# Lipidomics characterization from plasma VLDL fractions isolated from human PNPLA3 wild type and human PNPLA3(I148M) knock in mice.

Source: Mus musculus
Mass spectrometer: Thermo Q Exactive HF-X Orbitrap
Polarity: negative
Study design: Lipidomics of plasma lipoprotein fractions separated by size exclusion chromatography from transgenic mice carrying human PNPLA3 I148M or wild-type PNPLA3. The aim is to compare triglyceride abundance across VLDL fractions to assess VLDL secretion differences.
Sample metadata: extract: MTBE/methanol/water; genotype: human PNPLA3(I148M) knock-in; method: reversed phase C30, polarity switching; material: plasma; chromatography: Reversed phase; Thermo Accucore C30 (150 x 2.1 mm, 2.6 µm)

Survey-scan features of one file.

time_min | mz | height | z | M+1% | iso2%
7.68 | 736.586 | 1.1e5 | - | - | -
7.69 | 492.856 | 7.1e4 | - | - | -
7.69 | 249.016 | 6.4e4 | - | - | -
7.69 | 494.853 | 6.2e4 | - | - | -
7.69 | 253.145 | 5.8e4 | - | - | -
7.69 | 607.852 | 5.7e4 | - | - | -
7.71 | 522.910 | 7.7e4 | - | - | -
7.72 | 359.108 | 7.6e4 | - | - | -
7.72 | 367.135 | 6.3e4 | - | - | -
7.74 | 623.866 | 5.9e4 | - | - | -
7.75 | 346.997 | 7.7e4 | - | - | -
7.75 | 644.805 | 7.1e4 | - | - | -
7.75 | 256.955 | 6.7e4 | - | - | -
7.75 | 237.076 | 6.3e4 | - | - | -
7.75 | 480.961 | 6.2e4 | - | - | -
7.75 | 508.894 | 5.7e4 | - | - | -
7.75 | 504.877 | 5.4e4 | - | - | -
7.77 | 793.630 | 1.4e5 | - | - | -
7.77 | 249.120 | 9.0e4 | - | - | -
7.77 | 343.124 | 6.5e4 | - | - | -
7.77 | 212.965 | 6.4e4 | - | - | -
7.78 | 262.990 | 7.8e4 | - | - | -
7.78 | 763.605 | 6.5e4 | - | - | -
7.78 | 245.989 | 6.0e4 | - | - | -
7.78 | 357.064 | 5.1e4 | - | - | -
7.81 | 236.930 | 8.3e4 | - | - | -
7.81 | 304.914 | 6.7e4 | - | - | -
7.81 | 844.949 | 5.7e4 | - | - | -
7.82 | 250.160 | 9.7e4 | - | - | -
7.84 | 838.948 | 6.5e4 | - | - | -
7.84 | 242.176 | 6.3e4 | - | - | -
7.87 | 632.884 | 8.1e4 | - | - | -
7.87 | 458.895 | 7.4e4 | - | - | -
7.87 | 219.098 | 6.7e4 | - | - | -
7.88 | 249.117 | 9.1e4 | - | - | -
7.88 | 248.731 | 8.9e4 | - | - | -
7.88 | 598.922 | 6.5e4 | - | - | -
7.90 | 210.884 | 7.4e4 | - | - | -
7.90 | 235.919 | 6.0e4 | - | - | -
7.91 | 248.828 | 1.0e5 | - | - | -
7.91 | 623.865 | 5.7e4 | - | - | -
7.93 | 688.957 | 6.0e4 | - | - | -
7.97 | 247.795 | 7.7e4 | - | - | -
7.99 | 346.997 | 8.6e4 | - | - | -
7.99 | 304.914 | 5.9e4 | - | - | -
7.99 | 582.882 | 5.8e4 | - | - | -
7.99 | 237.076 | 5.2e4 | - | - | -
8.00 | 236.930 | 1.1e5 | - | - | -
8.00 | 353.955 | 6.9e4 | - | - | -
8.00 | 301.527 | 5.9e4 | - | - | -
8.02 | 231.048 | 5.3e4 | - | - | -
8.03 | 330.112 | 5.8e4 | - | - | -
8.03 | 727.650 | 5.7e4 | - | - | -
8.05 | 573.891 | 7.3e4 | - | - | -
8.05 | 372.127 | 7.0e4 | - | - | -
8.05 | 607.852 | 6.0e4 | - | - | -
8.06 | 248.937 | 1.5e5 | - | - | -
8.06 | 242.176 | 7.6e4 | - | - | -
8.08 | 249.010 | 1.6e5 | - | - | -
8.08 | 472.913 | 5.1e4 | - | - | -
8.09 | 668.842 | 7.9e4 | - | - | -
8.09 | 838.949 | 6.6e4 | - | - | -
8.09 | 692.781 | 5.0e4 | - | - | -
8.10 | 256.955 | 7.1e4 | - | - | -
8.12 | 219.098 | 6.1e4 | - | - | -
8.13 | 690.956 | 6.0e4 | - | - | -
8.13 | 770.962 | 5.7e4 | - | - | -
8.15 | 253.145 | 5.1e4 | - | - | -
8.18 | 249.964 | 8.7e4 | - | - | -
8.18 | 294.954 | 6.7e4 | - | - | -
8.18 | 311.048 | 6.0e4 | - | - | -
8.18 | 301.526 | 5.9e4 | - | - | -
8.18 | 362.941 | 4.8e4 | - | - | -
8.19 | 396.891 | 8.1e4 | - | - | -
8.19 | 325.184 | 7.4e4 | - | - | -
8.19 | 245.989 | 6.3e4 | - | - | -
8.19 | 403.093 | 4.8e4 | - | - | -
8.21 | 353.955 | 8.0e4 | - | - | -
8.21 | 688.788 | 7.6e4 | - | - | -
8.21 | 250.980 | 7.3e4 | - | - | -
8.21 | 355.087 | 5.8e4 | - | - | -
8.22 | 248.730 | 1.0e5 | - | - | -
8.22 | 304.914 | 7.2e4 | - | - | -
8.22 | 542.854 | 6.9e4 | - | - | -
8.22 | 460.892 | 5.3e4 | - | - | -
8.25 | 587.907 | 5.8e4 | - | - | -
8.27 | 248.933 | 9.0e4 | - | - | -
8.27 | 262.990 | 7.8e4 | - | - | -
8.28 | 224.940 | 1.2e5 | - | - | -
8.28 | 299.098 | 8.7e4 | - | - | -
8.28 | 330.112 | 6.5e4 | - | - | -
8.30 | 331.973 | 1.4e5 | - | - | -
8.30 | 311.169 | 7.6e4 | - | - | -
8.30 | 249.214 | 6.8e4 | - | - | -
8.31 | 249.964 | 1.1e5 | - | - | -
8.31 | 494.853 | 5.9e4 | - | - | -
8.33 | 249.014 | 9.0e4 | - | - | -
8.33 | 249.120 | 8.3e4 | - | - | -
8.33 | 212.965 | 6.5e4 | - | - | -
8.34 | 248.937 | 1.6e5 | - | - | -
